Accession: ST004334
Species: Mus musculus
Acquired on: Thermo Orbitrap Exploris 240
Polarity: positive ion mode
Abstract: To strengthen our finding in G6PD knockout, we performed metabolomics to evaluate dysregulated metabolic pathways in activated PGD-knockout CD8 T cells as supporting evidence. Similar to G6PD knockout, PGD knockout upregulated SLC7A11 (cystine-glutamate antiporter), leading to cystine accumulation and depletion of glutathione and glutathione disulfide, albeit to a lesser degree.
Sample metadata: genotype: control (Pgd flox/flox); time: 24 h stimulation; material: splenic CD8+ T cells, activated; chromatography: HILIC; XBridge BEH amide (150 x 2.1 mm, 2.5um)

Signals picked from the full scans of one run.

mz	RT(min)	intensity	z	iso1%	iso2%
743.977	15.72	1.3e6	2	46	-
621.473	15.72	1.2e6	-	-	-
551.451	15.72	1.2e6	-	-	-
697.916	15.72	9.4e5	2	47	-
674.455	15.72	9.1e5	-	-	-
728.916	15.72	9.0e5	-	-	-
457.468	15.72	8.3e5	-	-	-
644.934	15.74	6.2e6	1	10	-
550.950	15.74	4.7e6	1	8	-
427.945	15.74	2.7e6	-	-	-
808.940	15.74	2.5e6	1	20	-
673.955	15.74	2.4e6	1	16	-
661.974	15.74	2.3e6	2	43	-
843.021	15.74	2.3e6	1	21	8
533.910	15.74	1.7e6	1	12	-
498.469	15.74	1.7e6	2	31	-
755.958	15.74	1.4e6	2	53	-
738.918	15.74	1.1e6	2	50	-
656.914	15.74	1.1e6	-	-	-
375.958	15.74	8.0e5	-	-	-
604.433	15.74	7.3e5	-	-	-
268.998	15.75	1.9e8	1	7	-
186.995	15.75	1.3e8	1	4	-
433.005	15.75	5.3e7	1	11	-
351.002	15.75	5.3e7	1	9	2
515.008	15.75	3.4e7	-	-	-
374.963	15.75	2.9e7	-	-	-
456.966	15.75	2.6e7	-	-	-
538.969	15.75	2.3e7	1	10	3
597.011	15.75	1.7e7	1	14	3
620.973	15.75	1.5e7	1	13	-
702.976	15.75	9.4e6	1	16	4
679.015	15.75	9.3e6	1	16	4
562.931	15.75	6.7e6	-	-	-
497.968	15.75	6.7e6	1	8	-
509.948	15.75	5.7e6	-	-	-
526.989	15.75	5.5e6	1	8	-
784.979	15.75	4.5e6	1	19	-
579.971	15.75	4.4e6	1	10	-
761.018	15.75	4.3e6	1	22	6
591.952	15.75	3.9e6	1	9	-
567.990	15.75	3.8e6	2	36	-
485.987	15.75	3.6e6	1	7	-
632.953	15.75	3.0e6	1	11	-
603.932	15.75	2.5e6	-	-	-
608.992	15.75	2.4e6	-	-	-
685.935	15.75	2.0e6	-	-	-
472.998	15.75	1.9e6	1	12	-
866.982	15.75	1.9e6	-	-	-
527.490	15.75	1.5e6	-	-	-
649.994	15.75	1.5e6	2	42	-
510.450	15.75	1.4e6	-	-	-
444.985	15.75	1.4e6	-	-	-
580.472	15.75	1.3e6	-	-	-
390.994	15.75	1.2e6	-	-	-
592.453	15.75	1.2e6	-	-	-
469.936	15.75	1.1e6	-	-	-
633.454	15.75	1.1e6	-	-	-
796.960	15.75	1.0e6	2	50	-
469.448	15.75	1.0e6	-	-	-
890.943	15.75	9.9e5	-	-	-
779.919	15.75	9.2e5	1	20	-
486.489	15.75	9.0e5	-	-	-
750.898	15.75	8.9e5	-	-	-
731.997	15.75	8.1e5	-	-	-
434.000	15.75	8.1e5	-	-	-
837.961	15.75	7.8e5	2	61	-
925.024	15.75	7.3e5	1	31	-
128.954	15.77	5.3e7	-	-	-
226.988	15.77	3.7e7	-	-	-
690.995	15.77	9.7e5	1	21	-
609.493	15.77	8.5e5	-	-	-
202.078	15.77	7.4e5	-	-	-
386.944	15.78	1.2e6	-	-	-
187.991	15.78	1.1e6	-	-	-
481.917	15.78	8.0e5	2	31	-
563.431	15.78	7.5e5	-	-	-
332.952	15.80	8.5e6	-	-	-
492.908	15.80	1.8e6	-	-	-
586.892	15.80	1.3e6	-	-	-
268.916	15.80	1.2e6	-	-	-
250.949	15.81	1.4e7	-	-	-
398.924	15.81	7.9e6	-	-	-
246.933	15.81	1.5e6	-	-	-
504.889	15.81	1.2e6	-	-	-
520.920	15.81	1.0e6	-	-	-
410.905	15.81	8.9e5	-	-	-
482.907	15.81	7.5e5	-	-	-
128.953	15.83	5.3e7	-	-	-
316.921	15.83	5.4e6	1	4	-
210.957	15.83	2.5e6	-	-	-
400.904	15.83	1.5e6	-	-	-
438.917	15.83	1.3e6	-	-	-
422.886	15.83	1.2e6	-	-	-
128.954	15.84	4.8e7	-	-	-
164.930	15.84	3.4e6	-	-	-
173.078	15.84	1.3e6	-	-	-
356.914	15.84	7.3e5	-	-	-
446.846	15.84	7.3e5	-	-	-
234.918	15.86	8.5e6	1	2	-
168.946	15.86	4.8e6	-	-	-
274.910	15.86	3.7e6	-	-	-
318.900	15.86	2.0e6	1	4	-
340.882	15.86	1.8e6	-	-	-
142.948	15.86	1.5e6	-	-	-
144.927	15.86	1.3e6	-	-	-
226.905	15.86	1.2e6	-	-	-
261.131	15.87	3.7e6	1	10	-
186.912	15.87	1.8e6	-	-	-
305.157	15.87	1.6e6	1	11	-
217.105	15.89	5.2e6	1	8	1
173.078	15.93	9.7e5	-	-	-
128.953	16.03	1.4e6	-	-	-
239.149	16.09	2.8e6	-	-	-
195.123	16.11	3.8e6	-	-	-
133.097	16.35	1.3e7	1	6	-
155.079	16.35	1.1e6	1	4	-
132.102	16.35	8.0e5	-	-	-
157.083	16.58	1.1e6	-	-	-
133.097	16.61	7.2e6	-	-	-
203.150	16.72	2.8e6	1	8	6
239.149	16.78	3.1e6	1	11	-
157.083	16.78	1.4e6	-	-	-
283.175	16.81	9.2e5	1	11	-
157.083	16.90	1.4e6	-	-	-
156.077	16.93	1.6e6	-	-	-
195.123	17.01	4.6e6	1	9	-
265.112	17.01	1.6e6	1	13	-
175.119	17.03	3.2e7	1	7	-
151.096	17.03	8.8e5	-	-	-
256.175	17.03	8.2e5	1	10	1
135.102	17.08	1.1e6	1	6	-
175.119	17.10	3.3e7	1	7	-
147.113	17.10	7.3e5	-	-	-
132.102	17.17	9.7e5	-	-	-
157.133	17.17	8.2e5	1	7	-
147.113	17.20	3.2e6	1	7	-
130.086	17.20	1.1e6	1	6	-
300.202	17.24	1.3e6	-	-	-
239.149	17.34	3.0e6	-	-	-
156.077	17.56	1.4e6	-	-	-
189.160	17.74	1.3e6	1	7	-
156.077	17.77	1.5e6	-	-	-
195.123	18.77	3.0e6	-	-	-
